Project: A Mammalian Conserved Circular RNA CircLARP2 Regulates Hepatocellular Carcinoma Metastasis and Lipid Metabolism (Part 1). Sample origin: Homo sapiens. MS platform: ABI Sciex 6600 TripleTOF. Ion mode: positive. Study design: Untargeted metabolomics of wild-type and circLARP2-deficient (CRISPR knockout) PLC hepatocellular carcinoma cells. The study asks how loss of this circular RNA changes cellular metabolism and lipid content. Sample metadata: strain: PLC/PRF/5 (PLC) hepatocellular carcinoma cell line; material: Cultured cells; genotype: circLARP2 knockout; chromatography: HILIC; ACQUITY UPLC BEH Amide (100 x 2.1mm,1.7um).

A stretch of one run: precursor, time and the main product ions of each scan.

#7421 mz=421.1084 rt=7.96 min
<masses>97.024 130.062 165.109 177.026 192.079 199.071 209.094 209.108 210.086 234.074 245.061 260.105 288.081 288.110 288.122 341.128 359.099 386.066 386.089 403.163 404.075 421.109</masses>
<heights>25 25 50 50 75 25 50 75 25 25 25 100 25 75 25 25 25 25 25 25 25 75</heights>

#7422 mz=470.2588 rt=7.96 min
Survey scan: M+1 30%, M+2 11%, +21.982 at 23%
<masses>70.061 84.078 130.043 177.030 209.122 226.088 235.008 238.081 298.929 314.962 314.977 330.928 337.215 470.255</masses>
<heights>6 100 6 12 6 6 6 6 6 6 6 6 6 52</heights>

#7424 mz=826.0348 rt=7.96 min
<masses>72.080 97.022 227.067 274.968 292.999 354.938 405.025 405.050 421.031 444.044 484.968 501.008 678.950 711.029 808.941 809.041</masses>
<heights>10 10 10 21 21 10 77 41 10 10 41 10 21 10 20 100</heights>

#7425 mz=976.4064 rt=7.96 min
<masses>449.202 528.187 731.251 814.374 973.387 976.397</masses>
<heights>7 13 7 13 7 100</heights>

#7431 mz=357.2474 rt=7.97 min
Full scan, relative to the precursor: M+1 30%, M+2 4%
<masses>70.061 72.083 124.070 129.104 142.089 152.066 177.035 229.151 242.140 242.155 260.128 298.186</masses>
<heights>33 100 33 33 67 67 33 100 67 33 33 33</heights>

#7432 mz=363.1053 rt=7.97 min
<masses>84.078 97.026 133.057 136.063 151.092 152.033 152.049 185.052 193.103 202.098 229.102 230.088 230.099</masses>
<heights>20 20 20 40 100 20 20 20 40 60 20 20 20</heights>

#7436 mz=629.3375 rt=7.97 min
<masses>70.061 84.042 86.094 101.066 136.072 195.063 224.083 225.056 230.116 453.764 629.340</masses>
<heights>50 50 100 50 50 50 50 50 50 50 50</heights>

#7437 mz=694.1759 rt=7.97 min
<masses>415.052 436.105 490.088 490.109 565.124 565.168 619.158 676.199</masses>
<heights>25 25 25 25 100 50 25 25</heights>

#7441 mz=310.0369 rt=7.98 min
<masses>72.082 97.030 176.994</masses>
<heights>5 8 100</heights>

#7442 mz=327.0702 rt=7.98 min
<masses>43.029 45.046 69.030 71.025 88.047 94.030 96.041 97.030 98.037 98.980 112.052 114.054 115.058 120.052 124.030 148.055 153.066 165.057 166.065 176.981 184.059 194.045 195.088 212.073 213.046 215.030 237.029 251.052 310.031</masses>
<heights>9 9 9 9 9 9 9 38 100 28 9 9 28 9 9 19 9 9 19 9 9 9 9 9 9 9 9 9 9</heights>

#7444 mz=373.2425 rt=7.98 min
<masses>56.051 70.071 96.055 98.983 100.068 100.074 126.039 129.096 130.083 136.063 158.073 162.061 209.106 212.091 244.165 245.108 245.152 260.049 314.162 343.236 343.250</masses>
<heights>20 40 20 20 20 40 20 20 20 20 20 40 20 20 20 20 40 20 20 100 20</heights>

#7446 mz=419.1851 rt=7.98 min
<masses>70.063 84.078 112.084 115.092 116.066 122.070 130.046 130.096 149.026 158.100 175.117 175.128 181.059 188.069 206.053 207.073 207.095 208.093 217.089 269.116 273.123 290.146 304.165 304.214 384.175 402.162 419.182</masses>
<heights>20 20 20 40 20 20 20 20 20 20 100 60 20 20 40 20 20 20 20 20 20 20 100 20 20 20 60</heights>

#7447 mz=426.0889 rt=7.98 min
<masses>85.037 96.044 97.028 114.054 136.058 165.058 169.058 170.046 186.082 187.078 196.069 197.058 210.080 211.067 214.077 215.065 237.081 239.071 247.061 247.078 265.076 265.090 292.093 294.075 335.059 345.053 363.042 363.056 381.063 381.080 391.052 408.062 408.096 409.062</masses>
<heights>4 7 22 16 4 4 6 4 21 6 7 5 4 10 100 6 5 16 4 5 6 5 4 4 4 4 6 5 4 4 4 4 5 4</heights>

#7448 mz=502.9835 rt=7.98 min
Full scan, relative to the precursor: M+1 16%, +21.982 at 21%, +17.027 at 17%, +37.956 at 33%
<masses>97.030 164.937 176.996 214.077 227.056 244.169 274.973 307.010 404.996</masses>
<heights>100 6 6 6 6 6 6 6 6</heights>

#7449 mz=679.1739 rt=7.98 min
<masses>136.066 177.039 289.105 321.089 339.068 341.100 355.054 397.092 439.095 463.097 475.110 481.098 499.126 517.133 523.148 541.145 559.117 559.147 607.140 625.134 643.138 643.185 661.163 661.210</masses>
<heights>33 33 33 33 33 33 33 67 33 67 33 67 33 67 67 33 67 33 33 33 67 100 100 33</heights>

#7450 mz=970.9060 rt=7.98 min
<masses>288.162 369.127 426.977 643.249 897.481 967.867 970.916</masses>
<heights>8 4 4 4 4 4 100</heights>

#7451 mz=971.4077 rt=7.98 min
<masses>288.146 288.160 356.218 473.176 501.172 572.205 756.307 890.117 954.475 965.477 971.407</masses>
<heights>14 9 5 5 5 5 5 5 5 5 100</heights>

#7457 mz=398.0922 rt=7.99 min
<masses>114.051 114.069 154.064 159.071 169.058 169.067 184.067 186.089 186.118 244.169 256.128 257.102 301.190 352.135 363.061</masses>
<heights>20 20 100 20 40 20 20 60 20 20 20 20 20 20 20</heights>

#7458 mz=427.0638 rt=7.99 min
<masses>70.061 97.026 114.048 119.009 120.970 120.978 130.051 135.011 136.063 166.049 174.975 177.035 184.053 187.089 188.075 198.976 200.929 212.069 214.085 214.976 214.997 215.083 216.988 227.058 227.080 231.031 231.061 234.984 249.046 267.997 286.003 286.024 296.959 311.002 329.014 347.019</masses>
<heights>5 23 5 8 16 5 8 5 5 8 5 10 8 5 5 10 100 8 17 8 5 36 35 13 10 8 5 8 60 8 13 8 13 8 41 92</heights>

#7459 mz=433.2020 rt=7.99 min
<masses>70.067 110.069 158.084 175.126 195.067 200.931 221.072 221.089 231.097 241.074 269.132 304.155 304.178 317.088 353.145 356.144 361.181 398.162 398.182 415.204 416.184 427.012</masses>
<heights>33 33 33 100 33 67 33 33 33 67 33 67 33 33 33 33 33 67 33 33 67 67</heights>

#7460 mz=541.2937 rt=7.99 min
<masses>70.063 147.113 169.096 199.101 216.897 227.099 256.103 279.068 312.905 315.184 315.229 328.940 399.950 412.103 433.202 442.937 442.961 466.102</masses>
<heights>40 20 20 20 20 20 40 20 20 100 40 20 20 20 20 20 40 60</heights>

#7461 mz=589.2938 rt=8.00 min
<masses>70.068 84.081 86.096 129.099 200.933 213.085 296.962 329.001 346.250 373.128 426.974 427.006 474.216 481.253 481.271 481.296 490.937 541.259 589.302</masses>
<heights>33 67 67 33 33 33 33 33 67 33 33 33 33 100 100 33 33 33 100</heights>

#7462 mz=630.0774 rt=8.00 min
<masses>70.067 86.087 97.024 104.047 112.049 213.017 227.054 296.952 307.032 325.044 328.114 426.986 432.740 602.371</masses>
<heights>17 8 8 8 100 25 8 8 8 8 8 33 8 8</heights>

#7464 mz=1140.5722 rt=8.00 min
<masses>1140.281 1140.447 1140.575 1140.646 1140.741 1140.836 1140.902 1141.002</masses>
<heights>60 40 100 80 20 20 40 60</heights>

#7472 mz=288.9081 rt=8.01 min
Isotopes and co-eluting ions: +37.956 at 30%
<masses>70.063 86.099 132.009 140.072 156.069 186.015</masses>
<heights>100 100 100 100 100 100</heights>

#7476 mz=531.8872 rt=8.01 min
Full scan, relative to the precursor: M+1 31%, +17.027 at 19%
<masses>106.053 133.046 250.076 268.105 400.161</masses>
<heights>100 50 50 100 50</heights>

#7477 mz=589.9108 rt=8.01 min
<masses>86.094 186.020 186.047 186.068 246.149 362.186 575.285 575.308</masses>
<heights>33 33 100 100 33 33 33 33</heights>

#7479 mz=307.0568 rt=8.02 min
<masses>84.048 97.035 112.017 116.018 140.017 186.024 186.038 197.038 197.048 215.042 215.067 243.048 243.066 272.161</masses>
<heights>60 40 20 40 40 100 40 20 20 20 40 60 20 20</heights>

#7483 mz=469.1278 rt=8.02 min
<masses>70.067 84.050 97.024 100.069 162.012 195.069 211.106 212.042 257.044 257.116 257.129 257.136 299.133 329.978 394.079 469.132</masses>
<heights>33 33 100 33 33 33 33 33 33 67 67 67 33 33 33 33</heights>

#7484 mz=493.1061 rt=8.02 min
<masses>70.066 112.047 136.068 162.032 162.045 170.062 281.100 423.182</masses>
<heights>50 50 50 100 50 50 100 100</heights>

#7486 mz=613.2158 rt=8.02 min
<masses>70.065 126.055 177.034 178.030 203.052 204.067 204.089 231.046 235.012 235.021 248.084 275.022 290.091 306.070 308.082 308.102 340.065 369.227 374.122 374.138 381.096 421.074 428.038 476.091 476.103 484.121 493.191 510.111 510.139 523.081 529.160 538.096 538.126 538.148 551.108 613.207</masses>
<heights>12 18 18 6 6 6 31 25 18 25 18 12 18 25 12 12 12 12 18 12 25 12 12 6 6 100 6 6 6 6 6 12 18 6 6 31</heights>

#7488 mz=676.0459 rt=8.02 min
<masses>56.048 70.063 86.092 98.057 98.065 104.050 120.079 129.110 132.101 146.056 185.113 330.054 401.069 432.015 450.007 450.042 477.223 490.934 508.924 529.971 530.014 530.153 551.267 597.298 626.027 644.026 644.076 676.046</masses>
<heights>33 67 67 33 33 67 100 33 33 33 33 100 33 67 33 33 33 33 33 67 33 33 33 33 33 33 33 67</heights>

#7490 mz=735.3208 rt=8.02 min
<masses>72.080 120.079 302.159 331.035 627.290 717.323 735.327</masses>
<heights>25 25 25 25 25 25 100</heights>

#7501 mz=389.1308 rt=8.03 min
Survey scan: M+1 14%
<masses>81.032 82.063 84.079 96.044 98.058 110.063 111.039 126.055 127.049 128.068 130.085 147.115 164.103 180.098 208.095 210.115 212.128 225.123 227.141 238.105 246.125 255.132 256.121 273.147 273.177 291.164 371.111 389.129</masses>
<heights>12 4 36 7 5 9 4 4 4 66 34 11 4 7 4 7 4 100 4 5 4 10 5 25 4 8 9 9</heights>

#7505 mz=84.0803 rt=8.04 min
<masses>56.053</masses>
<heights>100</heights>

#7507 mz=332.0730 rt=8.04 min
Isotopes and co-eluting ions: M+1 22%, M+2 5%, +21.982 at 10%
<masses>56.049 69.031 72.082 74.058 84.038 86.062 94.062 97.027 98.060 102.051 108.038 110.066 120.056 123.052 124.078 126.053 130.038 130.046 134.049 136.043 136.059 136.074 144.061 152.066 152.076 156.069 170.081 198.075 216.028</masses>
<heights>33 33 33 33 67 33 33 67 67 33 33 100 33 67 67 33 33 33 33 67 67 33 33 100 33 67 33 100 33</heights>

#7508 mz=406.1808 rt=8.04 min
<masses>41.035 70.033 84.041 84.046 84.079 97.027 98.030 102.047 102.051 112.052 113.027 113.053 114.033 114.043 114.055 116.036 130.051 130.083 148.057 176.998 178.955 194.057 195.112 195.123 213.085 213.126 214.066 228.059 231.119 259.120 259.134 279.143 370.156 370.169 370.186 388.137</masses>
<heights>5 5 15 10 20 100 70 10 5 15 5 5 5 5 5 5 20 20 15 15 15 20 10 10 10 40 10 10 10 20 15 15 15 10 10 10</heights>

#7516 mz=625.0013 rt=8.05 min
<masses>86.092 97.020 97.028 136.063 136.072 186.066 204.081 204.095 204.103 222.919 289.012 300.966 307.032 318.972 336.965 350.980 350.994 368.997 369.016 430.964 448.961 625.000</masses>
<heights>6 6 11 11 11 6 11 11 6 6 6 6 6 6 6 17 6 17 28 6 100 23</heights>

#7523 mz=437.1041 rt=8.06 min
<masses>70.061 97.027 114.055 116.067 136.069 136.085 142.081 142.093 142.940 164.119 177.030 179.055 183.099 190.055 225.079 225.091 225.133 267.144 292.088 401.154 419.081 437.103</masses>
<heights>25 50 25 25 50 75 50 25 25 25 25 50 25 25 25 25 100 25 25 25 25 50</heights>

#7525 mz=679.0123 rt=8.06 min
<masses>70.066 86.095 97.027 174.060 177.028 231.035 274.973 278.144 292.965 303.083 303.098 323.174 388.098 405.033 421.077 421.094 475.088 484.300 550.079 550.099 550.125 550.181 661.159</masses>
<heights>75 50 75 50 25 25 50 25 25 25 50 25 25 100 50 50 25 25 25 50 50 25 25</heights>
